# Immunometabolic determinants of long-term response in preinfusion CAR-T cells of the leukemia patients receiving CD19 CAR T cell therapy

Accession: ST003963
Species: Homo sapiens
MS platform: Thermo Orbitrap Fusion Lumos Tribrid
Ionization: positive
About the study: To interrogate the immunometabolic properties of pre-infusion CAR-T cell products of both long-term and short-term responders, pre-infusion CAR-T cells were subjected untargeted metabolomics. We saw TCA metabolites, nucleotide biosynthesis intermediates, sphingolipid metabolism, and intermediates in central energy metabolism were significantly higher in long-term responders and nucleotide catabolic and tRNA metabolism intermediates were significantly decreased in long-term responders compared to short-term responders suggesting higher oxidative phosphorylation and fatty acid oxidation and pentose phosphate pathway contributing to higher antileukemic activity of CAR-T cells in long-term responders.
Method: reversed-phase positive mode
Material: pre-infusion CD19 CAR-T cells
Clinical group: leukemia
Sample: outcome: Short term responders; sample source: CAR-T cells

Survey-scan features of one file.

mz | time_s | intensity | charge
797.6262 | 716 | 2.5e5 | -
877.6746 | 716 | 2.5e5 | -
684.2033 | 716 | 2.5e5 | -
833.6515 | 716 | 2.4e5 | -
770.5677 | 716 | 2.2e5 | -
311.9294 | 716 | 2.2e5 | -
771.6107 | 716 | 2.1e5 | -
860.5344 | 716 | 2.1e5 | -
720.5902 | 716 | 2.0e5 | -
807.6359 | 716 | 2.0e5 | -
936.5640 | 716 | 2.0e5 | -
134.0712 | 716 | 1.8e5 | -
771.5722 | 716 | 1.8e5 | -
742.5375 | 716 | 1.8e5 | -
1082.7973 | 716 | 1.7e5 | -
756.5518 | 716 | 1.2e6 | 1
915.7621 | 716 | 1.2e6 | -
835.6040 | 716 | 1.0e6 | -
536.1657 | 716 | 9.6e5 | 1
746.5695 | 716 | 9.0e5 | -
801.6849 | 716 | 7.4e5 | 1
243.9418 | 716 | 5.9e5 | -
720.5540 | 716 | 5.9e5 | -
899.6561 | 716 | 5.6e5 | -
827.7299 | 716 | 5.0e5 | -
913.7457 | 716 | 4.8e5 | -
725.5569 | 716 | 4.5e5 | -
764.5226 | 716 | 4.4e5 | 1
837.6809 | 716 | 4.0e5 | 1
928.6836 | 716 | 3.3e5 | -
610.6211 | 716 | 3.3e5 | -
768.5515 | 716 | 3.1e5 | 1
939.7606 | 716 | 2.8e5 | -
599.5036 | 716 | 2.8e5 | -
725.5097 | 716 | 2.8e5 | -
853.7258 | 716 | 2.8e5 | 1
718.5385 | 716 | 2.7e5 | 1
639.6472 | 716 | 2.7e5 | -
788.6717 | 716 | 2.7e5 | -
748.7730 | 716 | 2.6e5 | -
754.5701 | 716 | 2.5e5 | -
768.5887 | 716 | 2.5e5 | -
822.6925 | 716 | 2.5e5 | -
654.5540 | 716 | 2.4e5 | -
852.7285 | 716 | 2.2e5 | -
748.5822 | 716 | 2.2e5 | -
745.5947 | 716 | 2.2e5 | -
905.7589 | 716 | 2.2e5 | -
766.5359 | 716 | 2.0e5 | -
889.7443 | 716 | 2.0e5 | -
816.6338 | 716 | 1.9e5 | -
826.7222 | 716 | 1.9e5 | -
864.5686 | 716 | 1.8e5 | -
651.5353 | 717 | 8.2e5 | 1
885.5463 | 717 | 6.9e5 | 1
888.5674 | 717 | 6.4e5 | -
753.5888 | 717 | 5.1e5 | -
371.1630 | 717 | 5.0e5 | -
625.5194 | 717 | 3.9e5 | 1
856.5826 | 717 | 3.5e5 | -
930.6961 | 717 | 2.7e5 | -
744.5538 | 717 | 2.7e5 | 1
482.3245 | 717 | 2.5e5 | -
921.6380 | 717 | 2.4e5 | -
772.6196 | 717 | 2.2e5 | -
341.3051 | 717 | 2.0e5 | -
723.5416 | 717 | 1.9e5 | -
863.5641 | 717 | 1.9e5 | -
931.5282 | 718 | 1.4e6 | 1
754.5364 | 718 | 1.4e6 | 1
640.6505 | 718 | 1.1e6 | -
806.5675 | 718 | 9.7e5 | 1
922.6415 | 718 | 9.2e5 | -
850.5540 | 718 | 9.1e5 | 1
933.5430 | 718 | 8.2e5 | 1
642.6662 | 718 | 8.1e5 | -
824.5777 | 718 | 7.3e5 | 1
832.5828 | 718 | 5.5e5 | 1
835.6666 | 718 | 5.3e5 | 1
848.5782 | 718 | 4.7e5 | 1
859.5300 | 718 | 4.4e5 | -
907.5297 | 718 | 4.2e5 | 1
848.5382 | 718 | 4.2e5 | 1
850.7147 | 718 | 3.8e5 | -
728.5209 | 718 | 3.8e5 | 1
732.5851 | 718 | 3.6e5 | -
935.5593 | 718 | 3.5e5 | -
804.5526 | 718 | 3.5e5 | 1
883.5305 | 718 | 3.4e5 | -
796.5838 | 718 | 3.2e5 | 1
918.5416 | 718 | 3.1e5 | -
641.6621 | 718 | 2.7e5 | -
607.5584 | 718 | 2.4e5 | -
794.6120 | 718 | 2.1e5 | -
857.5149 | 718 | 2.0e5 | 1
950.6628 | 718 | 1.7e5 | -
216.9227 | 718 | 1.0e6 | -
747.5730 | 718 | 3.4e5 | -
218.9197 | 718 | 3.4e5 | -
790.6230 | 718 | 3.1e5 | -
796.6233 | 718 | 2.8e5 | -
990.6295 | 718 | 2.6e5 | -
447.9042 | 718 | 2.6e5 | -
379.9168 | 718 | 2.4e5 | -
881.5137 | 718 | 2.2e5 | -
904.5909 | 719 | 1.5e6 | 1
895.7086 | 719 | 1.4e6 | 1
294.9391 | 719 | 1.1e6 | -
999.5158 | 719 | 4.6e5 | 1
631.5648 | 719 | 3.6e5 | 1
889.5739 | 719 | 3.4e5 | -
894.7021 | 719 | 3.1e5 | -
352.8978 | 719 | 3.1e5 | -
771.6487 | 719 | 3.0e5 | -
880.5906 | 719 | 2.9e5 | -
930.6062 | 719 | 2.5e5 | 1
721.5576 | 719 | 2.5e5 | -
818.6387 | 719 | 2.3e5 | -
928.5919 | 719 | 2.2e5 | 1
310.9131 | 719 | 2.2e5 | -
854.5739 | 719 | 2.0e5 | -
583.3243 | 719 | 1.9e5 | -
844.6101 | 719 | 1.8e5 | -
643.6776 | 719 | 1.8e5 | -
242.9255 | 719 | 1.3e6 | -
887.5638 | 719 | 1.3e6 | -
566.8890 | 719 | 1.0e6 | -
897.7264 | 719 | 7.6e5 | 1
115.1229 | 719 | 7.5e5 | -
878.6795 | 719 | 7.0e5 | -
653.5498 | 719 | 6.4e5 | -
613.6389 | 719 | 5.9e5 | -
634.8765 | 719 | 5.9e5 | -
378.9004 | 719 | 5.4e5 | -
420.8852 | 719 | 4.7e5 | -
822.6303 | 719 | 4.6e5 | -
194.1176 | 719 | 4.0e5 | -
488.8735 | 719 | 3.5e5 | -
627.6470 | 719 | 3.3e5 | -
923.7321 | 719 | 3.2e5 | -
869.7002 | 719 | 2.8e5 | 1
876.5692 | 719 | 2.7e5 | 1
812.5423 | 719 | 2.6e5 | 1
726.6283 | 719 | 2.4e5 | -
582.8629 | 719 | 2.3e5 | -
1067.5024 | 719 | 2.2e5 | -
866.7047 | 719 | 2.2e5 | -
921.7257 | 719 | 2.1e5 | -
655.5642 | 719 | 2.0e5 | -
153.1023 | 719 | 1.9e5 | -
130.1590 | 720 | 1.3e6 | -
111.0916 | 720 | 1.1e6 | -
186.2218 | 720 | 8.4e5 | -
608.8773 | 720 | 7.9e5 | -
446.8879 | 720 | 7.3e5 | -
178.1227 | 720 | 7.1e5 | -
702.8640 | 720 | 6.3e5 | -
644.6815 | 720 | 5.9e5 | -
472.9022 | 720 | 5.3e5 | -
838.8384 | 720 | 4.9e5 | -
770.8511 | 720 | 4.7e5 | -
114.0912 | 720 | 4.4e5 | -
514.8753 | 720 | 3.5e5 | -
556.8616 | 720 | 3.3e5 | -
218.2114 | 720 | 3.1e5 | -
268.1042 | 720 | 3.1e5 | -
142.1590 | 720 | 3.0e5 | -
744.8523 | 720 | 2.6e5 | -
147.1129 | 720 | 2.5e5 | -
167.1178 | 720 | 2.2e5 | -
871.7130 | 720 | 2.1e5 | -
146.9804 | 720 | 1.9e5 | -
708.5450 | 720 | 1.9e5 | -
729.6464 | 720 | 1.7e5 | -
812.6151 | 720 | 1.5e6 | 1
811.6693 | 720 | 1.0e6 | -
727.6317 | 720 | 9.0e5 | -
540.8898 | 720 | 8.2e5 | -
156.0421 | 720 | 7.2e5 | -
787.6688 | 720 | 6.4e5 | -
790.5591 | 720 | 5.7e5 | 1
856.7529 | 720 | 3.7e5 | -
522.3558 | 720 | 3.5e5 | -
624.8494 | 720 | 2.8e5 | -
730.5380 | 720 | 2.7e5 | -
138.0912 | 720 | 2.5e5 | -
676.8646 | 720 | 2.2e5 | -
718.8377 | 720 | 1.8e5 | -
594.3770 | 720 | 1.7e5 | -
826.5954 | 721 | 1.3e6 | -
811.6036 | 721 | 1.3e6 | -
800.5800 | 721 | 7.4e5 | 1
799.6433 | 721 | 4.3e5 | -
799.7081 | 721 | 3.4e5 | -
838.6319 | 721 | 3.1e5 | -
718.5749 | 721 | 1.9e5 | -
703.5752 | 722 | 1.5e6 | 1
800.6471 | 722 | 1.4e6 | -
126.1025 | 722 | 1.3e6 | -
800.7110 | 722 | 1.3e6 | -
